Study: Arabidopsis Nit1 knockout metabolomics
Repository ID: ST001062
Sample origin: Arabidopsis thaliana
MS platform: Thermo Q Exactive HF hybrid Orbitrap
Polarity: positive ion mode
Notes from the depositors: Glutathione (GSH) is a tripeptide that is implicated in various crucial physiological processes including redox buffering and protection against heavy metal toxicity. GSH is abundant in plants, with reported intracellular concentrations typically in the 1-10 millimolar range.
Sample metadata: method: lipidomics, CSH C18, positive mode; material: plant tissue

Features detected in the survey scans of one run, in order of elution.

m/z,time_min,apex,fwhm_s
567.442,3.57,9.3e5,2
685.444,3.57,7.0e5,2
231.900,3.57,6.5e5,2
281.165,3.57,6.1e5,35
747.504,3.57,5.7e5,2
754.503,3.57,5.5e5,2
494.385,3.58,2.3e6,2
828.539,3.58,2.2e6,2
947.514,3.58,1.5e6,2
816.540,3.58,1.1e6,2
800.545,3.58,1.1e6,2
840.544,3.58,1.0e6,2
408.774,3.58,1.0e6,3
782.536,3.58,9.4e5,2
232.881,3.58,7.7e5,2
788.546,3.58,7.4e5,2
784.553,3.58,5.7e5,2
232.888,3.58,5.0e5,3
427.358,3.59,5.0e6,2
830.591,3.59,3.4e6,2
364.358,3.59,1.6e6,2
160.076,3.59,1.2e6,2
812.506,3.60,1.1e6,2
789.512,3.60,6.1e5,5
473.319,3.60,1.6e6,2
214.101,3.61,1.3e6,24
396.371,3.61,5.5e5,2
774.566,3.62,4.1e6,2
597.413,3.62,3.3e6,3
784.513,3.62,2.1e6,2
592.458,3.62,1.4e6,3
595.473,3.62,1.3e6,2
789.469,3.62,1.0e6,2
1171.837,3.62,7.3e5,2
567.421,3.62,4.9e5,3
301.141,3.63,3.0e6,6
842.555,3.63,2.7e6,4
845.504,3.63,2.0e6,2
694.503,3.63,1.2e6,2
463.379,3.63,1.1e6,2
